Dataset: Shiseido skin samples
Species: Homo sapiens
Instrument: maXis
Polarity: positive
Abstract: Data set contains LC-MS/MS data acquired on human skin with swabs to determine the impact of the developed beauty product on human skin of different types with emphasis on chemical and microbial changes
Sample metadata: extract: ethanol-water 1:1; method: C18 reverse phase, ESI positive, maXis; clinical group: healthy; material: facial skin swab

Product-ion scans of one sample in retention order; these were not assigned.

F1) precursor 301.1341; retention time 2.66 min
strong (>30%): 89.0588 152.0589 224.0556 224.8935 226.0939 279.1276 283.0375 283.1755 284.1794 292.2286
medium (5-30%): 161.0555 167.0433 169.9240 177.1114 183.1127 189.1283 204.0754 207.0574 213.0327 249.0625 264.0966 267.9520 285.0097 294.9460

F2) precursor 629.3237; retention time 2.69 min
strong (>30%): 629.3325
medium (5-30%): 166.0843 425.1497 459.3022 497.2263 513.1938
weak (<5%): 189.0380 194.0634 207.0515 225.0580 233.0551 249.1212 251.0739 257.0984 257.1595 285.1301 296.1454 360.6659 397.6999 399.1896 435.1921 454.1925 481.2650 498.2156 499.2076 515.2026 582.4120 583.1679

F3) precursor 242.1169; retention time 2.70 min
strong (>30%): 131.0616 132.0611 147.0250 153.0779 167.0697 168.0515 173.0693 176.0799 183.0808 187.8760 188.0977 195.0068 205.1184 205.1901 205.9193 217.0846 219.0767 231.0894 235.1007

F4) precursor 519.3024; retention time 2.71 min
strong (>30%): 249.1161 459.2789
medium (5-30%): 89.0622 134.0883 153.9967 175.0939 250.1142 253.0819 255.1315 283.1738 308.8850 323.0793 329.2013 333.1654 341.2312 352.9339 384.6575 392.1314 415.2597 417.2203 431.6993 451.0386 460.2758 475.1629 498.4985 507.4974 507.9940 512.2755

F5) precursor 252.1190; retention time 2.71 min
strong (>30%): 216.9368 234.9490
medium (5-30%): 89.0607 103.0727 108.0720 142.0547 147.0213 154.0713 169.0232 175.0544 183.0722 187.0408 193.0324 193.0637 195.0580 195.0822 197.0393 198.9269 205.0328 211.0449 217.9383 219.0784 220.1088 221.1317 229.0902 234.8878 235.0956 242.1185

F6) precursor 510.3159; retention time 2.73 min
strong (>30%): 173.1093 184.9350 185.1234 186.9896 217.0734 238.0285 250.1413 250.9285 302.8864 315.1447 318.1408 359.1778 359.2194 361.0094 433.4817 433.9561 451.1577 451.2360 453.9515 454.0017 459.3324 466.8512 475.1878 498.4795 503.2557 506.6744 507.5188 508.2739

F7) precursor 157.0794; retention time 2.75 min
strong (>30%): 157.0827
medium (5-30%): 95.0823 102.9703 126.0185

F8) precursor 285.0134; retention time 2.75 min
strong (>30%): 156.0096
medium (5-30%): 108.0454
weak (<5%): 109.0471 120.0566 157.0134 266.9175 283.1820

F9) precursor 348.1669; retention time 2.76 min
strong (>30%): 86.0976 89.0576 123.1340 158.1212 174.9625 185.1272 190.1147 191.0670 194.1128 202.1026 203.1055 211.1476 216.1167 236.0374 249.1066 254.1215 260.2004 261.8792 285.1804 290.9629 299.8899 305.0522 328.2231 328.8865 328.9346 337.6840 342.1375 346.1606

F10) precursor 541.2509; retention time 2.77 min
strong (>30%): 440.3483 446.9381 503.3296 539.2662

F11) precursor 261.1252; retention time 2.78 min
strong (>30%): 261.1274
medium (5-30%): 166.0879 181.0383 204.0307
weak (<5%): 89.0586 131.0481 189.0611 221.1077 224.9726 259.1190

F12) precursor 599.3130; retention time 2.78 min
strong (>30%): 219.0485 345.1691
medium (5-30%): 215.0580 215.1016 217.0358 269.0656 271.1251 279.1339 290.0993 304.0930 314.0665 319.0611 323.2969 327.9947 345.6690 346.1714 428.1308 455.0959 466.3018 485.4951 490.9466 503.1171 542.7513 555.2327 555.5718 564.2293 596.3786 597.3112

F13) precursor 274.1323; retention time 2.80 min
strong (>30%): 89.0580 133.0835 149.0359 154.0694 184.0760 192.1029 193.0659 195.0655 198.0841 218.9364 219.0778 251.0748 257.9702 272.1275
medium (5-30%): 97.0648 105.0115 120.0448 146.0322 175.0538 177.1105 189.0428 208.1052 211.0784 221.1334 227.0129 251.1149 252.9577 263.1008

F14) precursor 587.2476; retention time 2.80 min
strong (>30%): 541.2544
medium (5-30%): 189.0449 207.0549 233.0697 251.0768 277.0949 409.1714 497.2296 542.2532
weak (<5%): 321.1182 322.1176 347.1336 365.1474 379.4238 383.4283 391.1685 393.3925 416.0852 498.2256 530.7599 543.2690 544.2479 547.5123 585.2188

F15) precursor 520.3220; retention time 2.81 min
strong (>30%): 503.3049
medium (5-30%): 89.0589 133.0850 177.1099 504.3101
weak (<5%): 134.0873 221.1363 327.2018 415.2533

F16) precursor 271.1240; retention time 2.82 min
strong (>30%): 227.1056 233.0658 249.1139
medium (5-30%): 125.0828 140.0592 167.0722 175.0680 188.0968 189.0462 192.1001 197.0772 205.0838 210.0921 210.9745 211.8620 217.2443 218.0951 218.9708 226.0908 228.9243 236.9404 251.0733 252.0717 252.1241 252.9582 253.1270 259.0815 269.1314

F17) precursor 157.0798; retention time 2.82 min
strong (>30%): 157.0824
medium (5-30%): 123.0775 126.0409
weak (<5%): 85.0684 95.0842 95.0940 118.0212 124.9723 136.0405 141.0885 142.9727

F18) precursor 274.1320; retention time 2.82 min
strong (>30%): 146.0691 181.0533 182.0678 203.0562 216.9391 218.9463 221.8670 228.1475 228.1802 233.0435 235.9605 241.0682 250.9375 254.9615 254.9954 255.1374 256.1446 257.1316 257.7710 258.0471
medium (5-30%): 203.1588 229.0091

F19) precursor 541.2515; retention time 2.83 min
strong (>30%): 507.4906 526.2749 539.2623
medium (5-30%): 261.1350 294.1548 311.1328 360.3640 364.1903 372.1021 372.8056 394.1987 419.6633 442.4786 451.9255 453.9499 463.1306 481.2620 481.8716 489.7588 494.4452 495.2825 497.8465 498.8881 499.0002 507.5314 523.3161 527.1915 538.2939

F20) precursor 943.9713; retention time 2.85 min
strong (>30%): 192.0710 315.1542 348.1503 424.6658 469.8173 537.9634 552.3103 591.6176 609.2467 681.8430 700.0858 704.2577 738.2340 769.6401 827.7931 830.8565 900.4686 904.6158
medium (5-30%): 403.1801 500.2959 559.1105 620.4686 726.8265 932.9573

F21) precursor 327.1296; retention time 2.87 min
strong (>30%): 277.0957 304.1343
medium (5-30%): 95.0723 107.0474 134.0972 181.0528 189.0424 207.0542 221.0644 233.0717 239.0701 251.0827 253.0928 271.0626 278.0980 279.0910 281.0934 281.1923 295.1039 301.0634 306.1234 309.1500 313.8477 319.1643 321.1169 327.1336
weak (<5%): 268.8963 325.2284

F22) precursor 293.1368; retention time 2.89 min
strong (>30%): 196.0842 207.0541 218.0946 233.0677 271.1328 277.0943
medium (5-30%): 89.0617 122.0613 144.1140 152.0600 174.0705 183.0763 188.1068 189.0408 193.0596 205.0906 225.9840 227.0966 232.0982 239.0662 249.1156 250.9617 251.0782 252.2863 262.0548 278.0953 283.1736 285.1646

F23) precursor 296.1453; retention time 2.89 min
strong (>30%): 117.0028 117.0888 123.0780 144.0610 168.0384 175.1030 181.0821 190.1578 193.0667 211.0448 218.0935 232.0511 254.2805 255.0807 275.2224 294.1430
medium (5-30%): 199.0865 260.9857

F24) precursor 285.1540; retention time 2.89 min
strong (>30%): 86.0933 89.0594 133.0862 154.1269 166.0805 187.1263 201.0844 209.0482 239.1546 255.0781 257.0782 263.0432 263.1122 263.2238 265.2572 266.1402 280.1501 283.2186
medium (5-30%): 187.0719 212.9136 221.1348 251.9045 271.0121

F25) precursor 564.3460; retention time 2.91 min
strong (>30%): 547.3268
medium (5-30%): 158.0220 177.1075 223.1456 225.0804 243.0621 293.1821 332.9114 363.1912 365.9663 383.1306 426.2357 485.2190 490.2929 497.9832 498.4951 508.6003 518.8776 519.0990 529.9518 534.9612 541.0144 548.3350 548.3768 553.0262 559.2852 561.5411 562.7808

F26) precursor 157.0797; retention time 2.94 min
strong (>30%): 157.0827
medium (5-30%): 107.0514 138.9962
weak (<5%): 109.1026 117.0352

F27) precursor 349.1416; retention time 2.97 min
strong (>30%): 326.1460
medium (5-30%): 91.0529 120.0784 158.1159 180.1108 181.0333 189.0395 204.0848 206.8931 207.0547 219.1202 225.8952 226.9076 233.0697 251.0747 269.9180 269.9780 275.0813 277.0915 284.0876 294.8593 299.8983 303.1129 315.1491 321.1135 326.6560 338.8824 347.2458

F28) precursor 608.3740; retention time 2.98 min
strong (>30%): 201.1089 221.1381 248.0039 474.8043 504.8195 540.7233 563.1745 591.3589 608.3816
medium (5-30%): 98.9743 133.0960 133.1150 146.0874 157.0938 177.1130 301.1071 382.2236 422.1137 436.1809 510.2419 519.2338 547.3550 552.8442 557.0139 558.7714 586.7359 591.1693 605.2694

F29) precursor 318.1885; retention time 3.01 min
strong (>30%): 89.0593 133.0849 177.1106
medium (5-30%): 107.0703 124.0801 134.0863 155.0974 164.1022 221.1368 283.1732
weak (<5%): 87.0440 90.0632 102.0673 131.0703 151.0939 175.0936 199.1263 239.1492 265.1636

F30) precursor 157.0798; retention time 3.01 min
strong (>30%): 157.0824
medium (5-30%): 95.0873
weak (<5%): 115.9658 138.9923 139.9622 142.9802

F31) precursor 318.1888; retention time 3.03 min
strong (>30%): 89.0591 133.0859 177.1105
medium (5-30%): 89.0840 134.0874 155.0977 164.1026 168.1076 199.1242 221.1351 239.1477 240.0833 283.1725
weak (<5%): 107.0673 149.0628 175.0946 190.0002 195.1279 200.1246 222.1451 229.9189 265.1649 309.1944

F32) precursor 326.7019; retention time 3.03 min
strong (>30%): 89.0599 133.0852 177.1119 221.1361 283.1823 318.2017
medium (5-30%): 87.0414 104.0791 107.0652 155.1070 166.0892 173.0446 186.1350 188.1093 202.1148 217.9260 260.9175 261.1159 265.2090 267.1158 280.0777 284.1838 287.0546 296.1709 308.9116 309.8983 316.9318 325.0589

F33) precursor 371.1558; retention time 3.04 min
strong (>30%): 207.0510 233.0663 251.0785 348.1605 348.6630
medium (5-30%): 87.0494 103.0758 162.9194 173.0826 189.0411 196.9605 214.1129 240.9034 252.0843 259.0919 267.1050 268.1702 277.0891 282.1122 296.9760 316.1511 327.2118 337.1765 337.6713 338.1712 339.1636 349.1644 369.1815

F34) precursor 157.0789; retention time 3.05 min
strong (>30%): 95.0821 141.0900

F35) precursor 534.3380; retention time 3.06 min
strong (>30%): 133.0845 359.9327 517.3203
medium (5-30%): 103.0725 187.0832 191.1450 201.0732 226.1535 227.1739 235.1484 245.0794 293.0512 302.3706 305.0996 327.1984 335.1183 358.1992 366.2146 372.0158 376.2285 408.3569 427.6661 514.4839 518.3331 519.3336 531.3110 532.2090 532.2834

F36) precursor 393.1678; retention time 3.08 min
strong (>30%): 370.1708 370.6745
medium (5-30%): 189.0419 207.0553 233.0669 251.0808 277.0979 348.1581 348.6543 359.1834 359.6819 360.1830 371.1724
weak (<5%): 196.0934 199.0913 303.1091 362.1927 375.1789

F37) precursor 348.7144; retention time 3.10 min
strong (>30%): 89.0608 133.0848 177.1109
medium (5-30%): 87.0405 124.0778 131.0661 134.0871 144.0799 155.0952 164.1061 175.0952 178.1101 179.1217 190.9563 196.1287 199.1198 210.1174 222.1353 231.1122 239.1390 265.1606 283.1676 308.9066 309.1863 338.8899 340.2094 342.1418 345.0653

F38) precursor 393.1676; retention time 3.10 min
strong (>30%): 233.0669 251.0820 370.1747 391.2527
medium (5-30%): 152.0592 157.0808 163.0261 167.0443 167.0700 181.0340 199.1776 207.0515 240.1099 244.9616 268.1581 277.0975 278.0998 314.9460 347.1706 348.1602 355.9056 356.8922 359.1769 359.7077 362.1813 370.6861 371.1815 375.9407

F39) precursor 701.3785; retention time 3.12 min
strong (>30%): 84.0801 159.0933 225.1296 412.7597 418.2481 473.2616 474.8361 477.0825 483.1939 498.9610 531.2439 532.0082 551.7717 578.2755 583.0312 600.3065 614.2175 624.3451 626.3275 655.4037 659.1200 680.3986 681.4102 682.3337 688.6528 697.7145 698.1094 698.3497

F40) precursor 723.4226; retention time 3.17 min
strong (>30%): 195.0759 221.1465 265.1618 271.1061 271.1519 283.1720 311.1983 329.2053 353.2057 377.3546 381.6901 390.8423 394.7857 397.2586 433.1988 459.2380 464.6681 518.7133 529.0782 535.8696 539.2398 615.7776 616.7225 627.9266 635.6322 636.2526 644.3897 678.0988

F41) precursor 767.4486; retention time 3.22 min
strong (>30%): 89.0607 133.0855 134.0881 415.2522 441.2664 573.3378 765.4285
medium (5-30%): 167.0760 177.1124 178.1109 205.1390 219.1218 239.1461 243.0142 309.2101 355.0668 355.2208 442.2700 545.3988 573.9598 590.7155 603.0755 606.1630 636.8954 670.6479 687.2105 698.2966 765.5036

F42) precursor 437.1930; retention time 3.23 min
strong (>30%): 251.0792 403.2068 414.1983 414.7061
medium (5-30%): 139.0488 189.0425 196.0843 207.0500 215.0451 218.0962 233.0693 235.0430 277.0967 303.1119 341.0912 347.1323 348.1494 370.1778 370.6799 392.1926 403.7021 404.7108 406.2239 414.7656 415.1999 415.2351 419.2192 435.1884

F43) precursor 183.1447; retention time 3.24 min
strong (>30%): 156.1370
medium (5-30%): 159.9673 177.9842
weak (<5%): 100.0775 131.9733 141.9366 161.0934

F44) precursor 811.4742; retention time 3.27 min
strong (>30%): 133.0848 177.1131 221.1376
medium (5-30%): 89.0564 107.0682 134.0875 157.0856 176.1009 222.1476 237.1325 239.1454 263.1430 283.1621 287.2438 293.9969 309.1906 327.2097 351.1669 370.2075 371.2254 459.2871 503.3114 559.0931 573.3457 626.7559 659.9585 742.3405 784.4293

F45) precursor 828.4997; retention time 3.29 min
strong (>30%): 233.0724 254.1347 288.0967 335.1208 474.1759 550.4630 551.9828 686.7202 688.2930 740.9517 777.3273 783.2405 794.5260 823.8856 826.4167
medium (5-30%): 337.6596 584.2772 584.3596 622.9082 669.4373 718.7399

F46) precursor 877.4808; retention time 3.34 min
strong (>30%): 252.0058 283.0880 317.0903 319.0743 428.0600 444.0781 487.5345 563.0266 587.5155 595.1703 611.0808 632.2651 633.5370 692.5517 702.0273 762.2670 772.2602 782.4404 788.9156 803.2365 833.2460 873.2995 873.3346 874.2892 875.0679 875.2029
medium (5-30%): 420.0983 873.6957

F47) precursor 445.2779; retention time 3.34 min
strong (>30%): 88.0224 132.0350 133.0487 175.0347 177.0636 188.9902 240.0388 270.8058 281.3483 287.2285 293.8122 327.1357 337.0158 361.0043 370.7901 380.0570 393.0783 401.7140 407.3050 425.1013 429.0701 439.1272
medium (5-30%): 239.0828 251.0058 273.0810 277.0194 278.0341 430.1316

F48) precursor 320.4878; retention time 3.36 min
strong (>30%): 188.9907 206.9983 218.0356 233.0007 240.0421 251.0106 262.0500 277.0153 284.0590
medium (5-30%): 89.0335 117.0042 148.0161 161.0197 174.0258 180.9839 183.0244 196.0296 208.0017 219.0452 259.0141 271.0490 275.8283 293.0678 303.0258 306.0693 313.0756

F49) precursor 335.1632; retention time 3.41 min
strong (>30%): 89.0587 189.0412 196.0854 207.0544 218.0957 233.0677 240.1084 262.1227 277.0934 284.1392 321.1206 333.0599
medium (5-30%): 111.0446 133.0847 166.0898 174.0728 177.1110 183.0889 208.0554 211.1113 251.0761 271.1276 303.1155 322.1242

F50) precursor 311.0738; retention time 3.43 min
strong (>30%): 156.0108 156.0759
medium (5-30%): 92.0497 108.0439 157.0140 157.0779 173.0565 218.0204 230.0804 245.1027 246.1048
weak (<5%): 108.0637

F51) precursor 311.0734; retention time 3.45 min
strong (>30%): 156.0100 156.0756 218.0192 245.1011
medium (5-30%): 88.9524 108.0477 127.0504 133.9725 155.0671 157.0771 159.0127 173.0611 201.0765 207.0458 219.0224 230.0744 243.9066 246.1102 258.8921 266.8921 272.9268 293.0606
weak (<5%): 287.9177
